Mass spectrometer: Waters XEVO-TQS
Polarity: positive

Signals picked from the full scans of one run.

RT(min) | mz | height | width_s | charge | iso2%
7.05 | 850.251 | 1.2e8 | 6 | - | -
7.05 | 806.078 | 1.2e8 | 6 | - | -
7.05 | 805.950 | 1.2e8 | 6 | - | -
7.05 | 477.590 | 1.2e8 | 8 | - | -
7.05 | 498.973 | 1.2e8 | 8 | - | -
7.05 | 477.205 | 1.2e8 | 8 | - | -
7.05 | 803.773 | 1.1e8 | 8 | - | -
7.05 | 499.934 | 1.1e8 | 12 | - | -
7.05 | 499.870 | 1.1e8 | 8 | - | -
7.05 | 477.654 | 1.1e8 | 8 | - | -
7.05 | 806.014 | 1.1e8 | 6 | - | -
7.05 | 477.141 | 1.1e8 | 8 | - | -
7.05 | 498.845 | 1.1e8 | 12 | - | -
7.05 | 806.142 | 1.1e8 | 8 | - | -
7.05 | 498.909 | 1.0e8 | 8 | - | -
7.05 | 806.206 | 1.0e8 | 8 | - | -
7.05 | 477.782 | 9.8e7 | 12 | - | -
7.05 | 477.718 | 9.6e7 | 10 | - | -
7.05 | 806.334 | 9.4e7 | 8 | - | -
7.05 | 806.270 | 9.0e7 | 6 | - | -
7.09 | 629.450 | 1.3e8 | 6 | - | -
7.09 | 673.879 | 1.3e8 | 6 | - | -
7.09 | 673.815 | 1.3e8 | 6 | - | -
7.09 | 673.751 | 1.3e8 | 6 | - | -
7.09 | 673.687 | 1.3e8 | 6 | - | -
7.09 | 672.471 | 1.3e8 | 10 | - | -
7.09 | 672.343 | 1.3e8 | 10 | - | -
7.09 | 716.388 | 1.3e8 | 12 | - | -
7.09 | 716.324 | 1.3e8 | 12 | - | -
7.09 | 716.260 | 1.3e8 | 12 | - | -
7.09 | 716.196 | 1.3e8 | 16 | - | -
7.09 | 716.132 | 1.3e8 | 10 | - | -
7.09 | 716.068 | 1.3e8 | 10 | - | -
7.09 | 716.004 | 1.3e8 | 10 | - | -
7.09 | 715.940 | 1.3e8 | 10 | - | -
7.09 | 715.876 | 1.3e8 | 10 | - | -
7.09 | 715.812 | 1.3e8 | 8 | - | -
7.09 | 584.891 | 1.3e8 | 6 | - | -
7.09 | 716.452 | 1.3e8 | 10 | - | -
7.09 | 716.516 | 1.3e8 | 10 | - | -
7.09 | 717.156 | 1.3e8 | 8 | - | -
7.09 | 717.093 | 1.3e8 | 8 | - | -
7.09 | 717.028 | 1.3e8 | 10 | - | -
7.09 | 716.964 | 1.3e8 | 10 | - | -
7.09 | 716.900 | 1.3e8 | 10 | - | -
7.09 | 716.772 | 1.3e8 | 10 | - | -
7.09 | 716.708 | 1.3e8 | 10 | - | -
7.09 | 716.644 | 1.3e8 | 10 | - | -
7.09 | 716.580 | 1.3e8 | 10 | - | -
7.09 | 585.019 | 1.3e8 | 6 | - | -
7.09 | 716.836 | 1.3e8 | 10 | - | -
7.09 | 360.422 | 1.3e8 | 169 | - | -
7.09 | 761.842 | 1.3e8 | 8 | - | -
7.09 | 761.778 | 1.3e8 | 8 | - | -
7.09 | 540.012 | 1.3e8 | 6 | - | -
7.09 | 540.076 | 1.3e8 | 6 | - | -
7.09 | 540.140 | 1.3e8 | 6 | - | -
7.09 | 540.204 | 1.3e8 | 6 | - | -
7.09 | 540.332 | 1.3e8 | 6 | - | -
7.09 | 717.989 | 1.3e8 | 6 | - | -
7.09 | 717.925 | 1.3e8 | 6 | - | -
7.09 | 717.861 | 1.3e8 | 6 | - | -
7.09 | 717.669 | 1.3e8 | 8 | - | -
7.09 | 717.541 | 1.3e8 | 8 | - | -
7.09 | 717.477 | 1.3e8 | 8 | - | -
7.09 | 717.413 | 1.3e8 | 8 | - | -
7.09 | 717.349 | 1.3e8 | 8 | - | -
7.09 | 717.285 | 1.3e8 | 8 | - | -
7.09 | 717.220 | 1.3e8 | 8 | - | -
7.09 | 540.396 | 1.3e8 | 6 | - | -
7.09 | 761.649 | 1.3e8 | 8 | - | -
7.09 | 761.265 | 1.3e8 | 10 | - | -
7.09 | 761.201 | 1.3e8 | 8 | - | -
7.09 | 761.137 | 1.3e8 | 10 | - | -
7.09 | 761.906 | 1.3e8 | 8 | - | -
7.09 | 584.955 | 1.3e8 | 6 | - | -
7.09 | 761.970 | 1.3e8 | 8 | - | -
7.09 | 762.034 | 1.3e8 | 8 | - | -
7.09 | 674.008 | 1.3e8 | 6 | - | -
7.09 | 540.524 | 1.3e8 | 6 | - | -
7.09 | 762.098 | 1.3e8 | 8 | - | -
7.09 | 718.117 | 1.3e8 | 6 | - | -
7.09 | 762.162 | 1.3e8 | 8 | - | -
7.09 | 762.226 | 1.2e8 | 8 | - | -
7.09 | 629.898 | 1.2e8 | 6 | - | -
7.09 | 762.290 | 1.1e8 | 8 | - | -
7.09 | 759.729 | 1.1e8 | 8 | - | -
7.09 | 762.354 | 1.0e8 | 10 | - | -
7.09 | 762.418 | 9.6e7 | 8 | - | -
7.12 | 146.873 | 1.3e8 | 137 | - | -
7.12 | 146.809 | 1.3e8 | 137 | - | -
7.12 | 144.504 | 1.3e8 | 167 | - | -
7.12 | 359.526 | 1.3e8 | 165 | - | -
7.15 | 145.336 | 1.3e8 | 167 | - | -
7.15 | 147.130 | 1.3e8 | 143 | - | -
7.15 | 147.001 | 1.3e8 | 139 | - | -
7.15 | 146.937 | 1.3e8 | 167 | - | -
7.26 | 361.447 | 1.3e8 | 165 | - | -
7.29 | 678.617 | 1.3e8 | 8 | - | -
7.29 | 678.553 | 1.3e8 | 8 | - | -
